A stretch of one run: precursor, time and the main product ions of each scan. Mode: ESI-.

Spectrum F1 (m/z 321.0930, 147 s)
masses: [46.996, 59.014, 74.026, 166.155, 182.153, 223.180, 223.197, 255.169, 267.156]
heights: [33, 33, 100, 33, 33, 100, 100, 33, 33]

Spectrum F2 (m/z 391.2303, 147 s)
masses: [59.015, 61.985, 74.007, 158.062, 171.053, 192.049, 195.093, 255.232]
heights: [15, 30, 61, 15, 15, 100, 15, 45]

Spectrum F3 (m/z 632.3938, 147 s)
masses: [171.098, 192.047, 253.213, 281.250, 478.301, 632.386]
heights: [60, 40, 20, 60, 20, 100]

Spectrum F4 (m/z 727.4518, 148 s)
masses: [253.218, 255.228, 267.232, 281.253, 282.250, 645.428, 672.490, 701.514, 701.544, 702.523]
heights: [27, 9, 9, 100, 23, 18, 14, 85, 68, 14]

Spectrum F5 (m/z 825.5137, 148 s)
masses: [645.446, 701.521, 701.555, 727.458, 727.523, 727.549, 727.572, 728.558, 743.532, 825.512]
heights: [33, 33, 33, 33, 54, 85, 43, 44, 44, 100]

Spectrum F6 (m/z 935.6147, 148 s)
masses: [204.067, 716.502, 716.532, 727.538, 728.562, 743.559, 825.451, 825.475, 825.516, 825.544]
heights: [40, 40, 40, 40, 60, 40, 40, 80, 100, 60]

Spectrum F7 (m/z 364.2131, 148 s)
masses: [61.986, 87.005, 91.055, 109.074, 137.073, 149.066, 169.098, 211.126, 255.111, 287.141]
heights: [40, 13, 13, 13, 27, 40, 100, 27, 27, 27]

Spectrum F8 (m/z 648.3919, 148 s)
masses: [185.120, 187.096, 227.201, 255.232, 281.241, 394.159, 620.342]
heights: [67, 67, 33, 100, 33, 33, 33]

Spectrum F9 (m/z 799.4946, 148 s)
masses: [192.045, 227.203, 253.220, 255.223, 281.243, 688.497, 689.485, 689.515, 714.498, 717.525]
heights: [5, 13, 31, 5, 7, 100, 9, 5, 5, 7]

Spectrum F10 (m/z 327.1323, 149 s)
masses: [128.052, 142.063, 158.060, 281.149]
heights: [50, 50, 100, 50]

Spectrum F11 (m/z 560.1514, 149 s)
masses: [171.055, 192.045, 249.997, 478.277]
heights: [33, 100, 33, 33]

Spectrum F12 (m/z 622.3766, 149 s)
masses: [187.092, 192.043, 365.117, 366.113, 452.265, 556.308]
heights: [100, 100, 100, 100, 100, 100]

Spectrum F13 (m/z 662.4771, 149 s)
masses: [141.020, 192.049, 199.135, 227.199, 228.206, 255.234, 452.277, 622.356, 622.384, 662.485]
heights: [5, 5, 5, 100, 5, 8, 5, 5, 5, 60]

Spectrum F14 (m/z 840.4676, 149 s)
masses: [227.203, 253.211, 277.214, 279.230, 303.233, 662.485, 712.460, 712.483, 742.532, 766.523]
heights: [15, 15, 15, 15, 15, 23, 39, 100, 23, 31]

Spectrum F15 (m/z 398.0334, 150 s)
masses: [61.989, 118.026, 177.030, 352.034]
heights: [30, 15, 15, 100]

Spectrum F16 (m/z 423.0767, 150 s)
masses: [59.016, 78.954, 79.954, 90.940, 96.955, 149.062, 156.026, 255.113, 287.134, 352.037]
heights: [50, 25, 25, 100, 25, 50, 50, 50, 100, 75]

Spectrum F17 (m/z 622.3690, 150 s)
masses: [187.096, 196.040, 287.141, 366.122, 622.370]
heights: [40, 20, 40, 20, 100]

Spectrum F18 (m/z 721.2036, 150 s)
masses: [192.053, 287.149, 301.227, 355.070, 365.111, 365.122, 387.100, 389.065, 580.159, 721.204]
heights: [36, 36, 24, 24, 24, 24, 24, 36, 24, 100]

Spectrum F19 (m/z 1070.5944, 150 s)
masses: [192.043, 227.197, 255.241, 303.242, 662.463, 663.448, 663.469, 736.484, 736.529, 1070.584]
heights: [5, 14, 5, 5, 100, 9, 14, 19, 19, 29]

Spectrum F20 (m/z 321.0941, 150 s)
masses: [46.997, 117.051, 174.055, 227.070]
heights: [100, 50, 50, 50]

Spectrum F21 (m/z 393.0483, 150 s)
masses: [59.013, 71.989, 74.009, 171.063, 192.055, 194.044, 251.999, 321.202]
heights: [17, 33, 50, 17, 100, 66, 17, 17]

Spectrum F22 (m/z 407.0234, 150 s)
masses: [59.016, 61.987, 74.010, 152.996, 192.047, 193.045]
heights: [50, 25, 100, 25, 100, 25]

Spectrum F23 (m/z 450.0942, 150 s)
masses: [61.989, 61.996, 117.957, 149.064, 156.031, 169.089, 169.100, 253.218, 255.118, 287.129]
heights: [43, 22, 100, 32, 11, 32, 43, 43, 22, 32]

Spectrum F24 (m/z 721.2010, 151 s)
masses: [192.051, 253.214, 287.129, 289.104, 355.073, 389.049, 686.460, 686.529, 687.542, 721.200]
heights: [69, 24, 24, 32, 24, 32, 63, 32, 32, 100]

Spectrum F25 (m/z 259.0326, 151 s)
masses: [42.000, 61.990, 94.978, 128.047, 158.058, 186.052]
heights: [50, 100, 100, 50, 100, 50]

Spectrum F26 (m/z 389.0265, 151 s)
masses: [59.011, 116.908, 142.066, 193.033, 270.057]
heights: [100, 100, 100, 100, 100]

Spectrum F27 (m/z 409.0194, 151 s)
masses: [61.989, 74.003, 78.959, 152.996, 192.043, 192.055, 241.076, 255.097]
heights: [33, 33, 33, 100, 100, 33, 67, 33]

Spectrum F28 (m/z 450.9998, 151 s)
masses: [61.991, 74.006, 78.955, 94.978, 110.985, 169.094, 192.027, 288.130, 393.042, 393.262]
heights: [100, 50, 100, 50, 50, 50, 50, 50, 50, 50]

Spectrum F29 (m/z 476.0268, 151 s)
masses: [61.986, 119.951, 192.049, 255.219, 279.232, 289.095, 375.029, 418.050]
heights: [33, 100, 100, 33, 33, 67, 33, 33]

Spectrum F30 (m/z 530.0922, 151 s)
masses: [174.043, 174.056, 174.068, 189.071, 192.047, 255.232, 305.242, 480.292, 480.310, 486.092]
heights: [7, 22, 7, 7, 15, 15, 22, 15, 15, 100]

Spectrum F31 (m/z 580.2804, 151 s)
masses: [59.011, 174.056, 192.047, 224.062, 281.250, 498.262, 506.320, 530.311]
heights: [5, 5, 5, 5, 63, 5, 100, 7]

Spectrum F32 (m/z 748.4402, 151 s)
masses: [192.045, 281.248, 303.233, 327.233, 329.247, 393.044, 462.292, 506.327, 674.514, 674.539]
heights: [21, 51, 59, 21, 51, 21, 21, 100, 82, 31]

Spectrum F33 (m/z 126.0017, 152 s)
masses: [42.002, 56.979, 56.985, 57.980]
heights: [50, 50, 50, 100]

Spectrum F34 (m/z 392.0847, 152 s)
masses: [61.989, 74.006, 75.007, 171.055, 180.079, 192.047, 193.051, 204.069, 229.130]
heights: [29, 29, 15, 15, 15, 100, 58, 29, 15]

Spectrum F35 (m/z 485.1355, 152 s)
masses: [74.004, 128.009, 129.057, 171.048, 192.043, 193.049, 229.130, 281.052, 344.083]
heights: [60, 60, 20, 20, 100, 20, 20, 20, 20]

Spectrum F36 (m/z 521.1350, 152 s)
masses: [74.006, 165.052, 174.051, 192.045, 193.047, 289.099, 380.096, 423.171, 436.281, 485.253]
heights: [17, 17, 9, 100, 9, 26, 26, 9, 9, 9]

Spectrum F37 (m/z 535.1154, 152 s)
masses: [107.054, 174.058, 179.028, 192.043, 201.013, 394.056]
heights: [36, 36, 36, 100, 36, 18]

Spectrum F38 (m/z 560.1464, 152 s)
masses: [74.009, 192.055, 201.015, 204.063, 226.042, 281.229, 289.099, 419.097, 478.289, 560.153]
heights: [31, 100, 15, 15, 31, 15, 15, 15, 31, 31]

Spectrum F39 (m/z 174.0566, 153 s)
masses: [41.997, 61.991, 114.938]
heights: [33, 100, 67]

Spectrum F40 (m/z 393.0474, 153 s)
masses: [59.015, 61.989, 71.991, 74.007, 75.999, 171.055, 192.051, 193.043, 194.044, 289.102]
heights: [10, 7, 7, 30, 7, 10, 100, 3, 3, 7]

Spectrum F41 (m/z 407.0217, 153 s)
masses: [59.014, 61.992, 74.009, 146.965, 171.055, 192.049, 193.047]
heights: [16, 8, 52, 8, 8, 100, 8]

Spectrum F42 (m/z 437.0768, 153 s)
masses: [61.991, 74.006, 171.061, 174.062, 192.049, 193.051, 277.032, 289.104]
heights: [5, 10, 7, 7, 100, 5, 5, 7]

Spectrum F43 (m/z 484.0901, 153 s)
masses: [74.009, 85.009, 128.012, 192.053, 193.045, 255.120, 256.234, 289.097, 343.044, 484.090]
heights: [14, 7, 100, 34, 14, 7, 7, 7, 7, 7]

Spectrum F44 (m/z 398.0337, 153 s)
masses: [61.989, 79.959, 98.022, 171.055, 174.049, 174.057, 192.043, 255.116, 352.042, 353.032]
heights: [9, 9, 4, 4, 4, 13, 4, 4, 100, 4]

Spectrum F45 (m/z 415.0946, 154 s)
masses: [74.006, 171.055, 174.057, 192.049, 289.104, 352.040]
heights: [41, 6, 3, 100, 3, 6]

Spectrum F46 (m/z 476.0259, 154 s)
masses: [74.006, 78.957, 119.946, 171.050, 174.062, 192.057, 193.051, 277.029, 279.235, 289.107]
heights: [18, 6, 18, 6, 12, 100, 6, 12, 12, 12]

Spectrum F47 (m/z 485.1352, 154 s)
masses: [74.005, 128.009, 129.012, 192.051, 192.064, 193.053, 194.048, 255.118]
heights: [20, 60, 20, 100, 20, 40, 20, 40]

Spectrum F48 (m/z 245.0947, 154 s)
masses: [61.984, 74.022]
heights: [100, 100]

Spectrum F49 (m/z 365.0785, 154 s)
masses: [109.078, 112.042, 117.033, 132.013, 137.073, 149.069, 156.072, 169.100, 255.113, 287.139]
heights: [11, 11, 11, 11, 29, 23, 11, 100, 90, 48]

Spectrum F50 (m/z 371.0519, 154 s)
masses: [59.012, 61.987, 74.005, 149.037, 169.093, 174.058, 192.051, 211.112, 229.050, 255.109]
heights: [33, 33, 33, 33, 100, 100, 33, 33, 33, 67]

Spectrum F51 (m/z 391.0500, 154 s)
masses: [59.016, 74.006, 100.000, 171.057, 192.049]
heights: [4, 46, 4, 4, 100]

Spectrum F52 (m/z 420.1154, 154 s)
masses: [61.990, 74.007, 75.007, 76.002, 111.013, 150.057, 157.030, 192.047, 193.053, 194.050]
heights: [46, 46, 12, 23, 12, 12, 23, 100, 23, 61]

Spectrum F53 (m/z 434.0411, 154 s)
masses: [61.989, 74.005, 116.908, 117.907, 139.939, 156.946, 158.056, 171.055, 192.051, 193.045]
heights: [60, 80, 20, 20, 20, 20, 20, 20, 100, 20]

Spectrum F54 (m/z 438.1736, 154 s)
masses: [61.982, 174.053, 175.046, 192.047, 243.057]
heights: [25, 25, 25, 100, 25]

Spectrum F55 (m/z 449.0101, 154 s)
masses: [61.987, 92.926, 169.095, 171.061, 174.051, 192.035, 192.047, 204.063, 287.144, 391.058]
heights: [33, 67, 33, 33, 33, 33, 100, 33, 67, 67]

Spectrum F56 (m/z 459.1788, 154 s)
masses: [61.986, 174.057, 192.047, 289.095, 327.139, 339.139, 449.339]
heights: [50, 100, 50, 50, 50, 100, 50]

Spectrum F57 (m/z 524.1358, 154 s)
masses: [119.946, 174.047, 192.043, 192.053, 196.040, 283.236, 327.221, 450.307]
heights: [50, 50, 100, 50, 50, 50, 100, 50]

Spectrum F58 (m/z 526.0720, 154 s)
masses: [74.009, 169.995, 171.072, 174.058, 192.049, 214.025, 285.259, 289.112, 327.244, 329.250]
heights: [13, 7, 7, 13, 100, 7, 7, 7, 13, 13]

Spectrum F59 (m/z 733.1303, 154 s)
masses: [192.049, 329.252, 355.065, 371.088, 371.118, 659.516]
heights: [100, 33, 67, 67, 33, 100]

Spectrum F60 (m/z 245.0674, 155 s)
masses: [41.998, 59.013, 66.037, 82.026, 82.034, 94.029, 110.021, 111.003, 112.034, 122.023]
heights: [67, 33, 33, 67, 100, 33, 67, 33, 33, 33]

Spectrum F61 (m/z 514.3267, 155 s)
masses: [61.989, 71.986, 74.005, 128.055, 171.052, 192.051, 195.040, 255.115]
heights: [73, 10, 93, 20, 20, 100, 10, 10]

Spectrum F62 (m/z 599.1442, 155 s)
masses: [74.005, 111.018, 152.034, 174.062, 192.051, 243.057, 289.097, 398.075, 467.099, 599.140]
heights: [6, 13, 6, 6, 69, 25, 13, 100, 25, 25]

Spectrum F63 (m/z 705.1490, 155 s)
masses: [192.049, 257.042, 289.092, 289.104, 326.045, 333.088, 398.078, 564.101, 565.122]
heights: [100, 16, 16, 8, 16, 8, 24, 8, 8]

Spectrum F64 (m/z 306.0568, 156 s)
masses: [61.989]
heights: [100]

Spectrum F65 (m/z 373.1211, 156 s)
masses: [59.012, 110.016, 129.056, 241.072]
heights: [48, 16, 100, 32]

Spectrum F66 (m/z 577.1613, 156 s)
masses: [74.009, 171.063, 192.049, 289.104]
heights: [9, 3, 100, 6]

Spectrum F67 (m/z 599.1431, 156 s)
masses: [74.009, 171.053, 192.051, 193.053, 243.063, 257.031, 289.100, 333.082, 398.083, 599.136]
heights: [4, 4, 100, 4, 5, 4, 6, 4, 18, 5]

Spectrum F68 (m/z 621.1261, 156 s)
masses: [171.066, 192.047, 281.057, 287.008, 311.081, 355.073, 377.053, 398.072, 419.045, 599.129]
heights: [50, 75, 75, 50, 50, 100, 50, 50, 50, 50]

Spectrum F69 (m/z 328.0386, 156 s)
masses: [42.001, 61.990, 82.032, 110.025, 110.031, 111.018, 126.975, 140.030, 159.021, 200.048]
heights: [18, 100, 18, 37, 18, 91, 55, 18, 18, 18]

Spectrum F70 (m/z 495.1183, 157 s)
masses: [41.998, 111.021, 125.998, 174.057, 191.963, 192.049, 192.061, 271.065, 383.091, 383.102]
heights: [9, 100, 9, 9, 9, 18, 9, 53, 27, 18]

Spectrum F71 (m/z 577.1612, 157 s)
masses: [74.006, 171.059, 192.047, 289.100]
heights: [10, 7, 100, 8]

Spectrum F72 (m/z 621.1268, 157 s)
masses: [171.059, 192.047, 193.053, 289.104, 333.077, 333.093, 355.067, 547.117]
heights: [4, 100, 4, 6, 4, 6, 6, 4]

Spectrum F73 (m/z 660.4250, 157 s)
masses: [171.099, 192.043, 253.218, 281.050, 281.239, 289.092, 311.086, 314.020, 355.078, 506.318]
heights: [67, 100, 33, 33, 100, 33, 33, 33, 33, 67]

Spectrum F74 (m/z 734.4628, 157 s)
masses: [171.107, 185.116, 253.209, 255.234, 281.243, 506.327, 660.418, 660.512, 674.441, 734.460]
heights: [28, 7, 7, 14, 21, 14, 100, 14, 21, 14]

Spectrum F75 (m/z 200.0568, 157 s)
masses: [61.986, 61.994, 82.031, 110.022, 117.931]
heights: [50, 50, 50, 100, 100]

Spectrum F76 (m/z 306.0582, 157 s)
masses: [61.987]
heights: [100]

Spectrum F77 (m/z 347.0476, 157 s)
masses: [42.003, 75.012, 87.009, 103.000, 110.022, 124.003, 133.001, 164.039, 174.014, 214.996]
heights: [67, 67, 67, 67, 67, 100, 100, 67, 67, 67]

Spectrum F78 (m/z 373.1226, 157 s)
masses: [59.017, 74.027, 129.054, 152.038, 241.067]
heights: [20, 20, 100, 20, 20]

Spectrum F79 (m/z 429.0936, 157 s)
masses: [42.000, 61.990, 75.009, 111.021, 111.030, 165.057, 215.004, 265.045, 317.065, 347.043]
heights: [15, 15, 31, 100, 31, 62, 31, 46, 46, 31]

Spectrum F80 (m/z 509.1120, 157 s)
masses: [106.981, 110.025, 111.018, 176.010, 192.045, 200.056, 243.057, 281.248, 308.048, 377.064]
heights: [9, 9, 14, 14, 14, 14, 100, 14, 41, 19]

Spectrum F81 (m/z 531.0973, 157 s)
masses: [111.013, 116.923, 176.005, 243.052, 308.055, 330.023, 377.067, 398.061, 399.040, 399.051]
heights: [25, 25, 50, 50, 75, 100, 50, 50, 75, 50]

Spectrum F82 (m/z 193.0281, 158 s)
masses: [71.989, 74.006, 75.012]
heights: [25, 100, 25]

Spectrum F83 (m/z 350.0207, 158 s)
masses: [59.009, 59.017, 61.987, 110.022, 164.042, 190.960, 217.981, 265.157]
heights: [50, 50, 100, 50, 50, 100, 50, 50]

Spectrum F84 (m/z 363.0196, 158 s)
masses: [44.996, 59.013, 61.983, 75.010, 110.022, 110.037, 111.019, 190.958, 192.023, 200.056]
heights: [33, 33, 33, 33, 100, 33, 100, 67, 67, 100]

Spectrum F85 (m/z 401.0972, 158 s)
masses: [41.999, 59.012, 59.017, 74.012, 111.015, 192.053, 207.985, 229.045, 243.061, 289.080]
heights: [25, 50, 25, 25, 50, 50, 50, 100, 50, 50]

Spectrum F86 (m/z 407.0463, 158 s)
masses: [59.015, 74.006, 91.054, 111.019, 175.011, 190.956, 192.047, 215.006, 243.054, 347.056]
heights: [33, 67, 33, 67, 67, 67, 100, 67, 67, 67]

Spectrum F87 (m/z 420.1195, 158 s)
masses: [61.986, 73.986, 75.998, 111.021, 116.929, 119.946, 192.045, 193.051, 194.042, 308.094]
heights: [16, 16, 16, 47, 16, 16, 31, 31, 100, 31]

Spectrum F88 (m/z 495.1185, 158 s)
masses: [94.932, 111.019, 157.028, 192.049, 194.040, 194.056, 271.065, 339.154, 383.091]
heights: [4, 100, 4, 4, 4, 11, 24, 4, 15]

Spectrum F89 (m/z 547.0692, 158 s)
masses: [111.022, 200.054, 243.063, 267.153, 271.067, 284.258, 323.005, 346.004, 415.019, 439.015]
heights: [100, 33, 33, 33, 67, 33, 33, 100, 100, 33]

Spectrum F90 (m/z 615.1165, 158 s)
masses: [192.047, 243.057, 243.068, 414.046, 525.288]
heights: [100, 40, 20, 20, 20]

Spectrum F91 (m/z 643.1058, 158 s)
masses: [171.099, 255.230, 255.243, 281.040, 419.056, 462.083, 462.095, 634.377, 634.405, 643.113]
heights: [100, 16, 16, 8, 16, 39, 16, 16, 39, 16]

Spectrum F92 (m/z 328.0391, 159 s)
masses: [41.997, 61.990, 110.021, 111.015, 126.973, 200.062, 215.056, 223.182, 243.061]
heights: [40, 80, 40, 100, 80, 40, 20, 40, 40]

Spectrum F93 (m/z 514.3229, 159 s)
masses: [61.987, 155.050, 192.049, 223.174, 301.108, 382.046, 390.147]
heights: [100, 25, 50, 25, 25, 100, 25]

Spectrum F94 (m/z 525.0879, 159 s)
masses: [41.997, 61.990, 110.027, 111.019, 119.943, 153.029, 192.041, 200.060, 243.059, 281.024]
heights: [28, 14, 14, 14, 14, 14, 28, 28, 100, 14]

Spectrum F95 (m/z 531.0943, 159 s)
masses: [174.062, 175.018, 176.007, 197.990, 200.052, 200.064, 324.015, 330.025, 398.049, 399.042]
heights: [11, 11, 11, 23, 11, 11, 23, 100, 23, 45]

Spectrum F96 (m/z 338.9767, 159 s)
masses: [59.013, 94.983, 99.956, 101.955, 110.022, 111.024, 121.941, 122.020, 140.030, 200.054]
heights: [16, 100, 8, 8, 40, 40, 8, 8, 8, 24]

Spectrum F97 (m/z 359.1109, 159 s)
masses: [59.014, 61.983, 92.932, 114.935, 115.039, 119.016, 243.050, 267.168]
heights: [50, 25, 50, 25, 100, 50, 25, 25]

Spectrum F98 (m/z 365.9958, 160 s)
masses: [42.000, 61.987, 61.993]
heights: [50, 100, 50]

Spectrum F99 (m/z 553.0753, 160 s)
masses: [215.000, 215.031, 253.216, 254.216, 271.061, 317.055, 420.041, 421.041, 463.054, 479.292]
heights: [50, 50, 50, 50, 50, 50, 100, 100, 100, 100]

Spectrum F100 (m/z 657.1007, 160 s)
masses: [61.985, 192.047, 250.009, 289.095, 301.015, 323.131, 333.090, 391.047, 413.038, 514.078]
heights: [33, 100, 33, 67, 33, 33, 33, 100, 33, 33]

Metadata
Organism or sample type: Homo sapiens
MS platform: ABI Sciex 6600 TripleTOF
Sample: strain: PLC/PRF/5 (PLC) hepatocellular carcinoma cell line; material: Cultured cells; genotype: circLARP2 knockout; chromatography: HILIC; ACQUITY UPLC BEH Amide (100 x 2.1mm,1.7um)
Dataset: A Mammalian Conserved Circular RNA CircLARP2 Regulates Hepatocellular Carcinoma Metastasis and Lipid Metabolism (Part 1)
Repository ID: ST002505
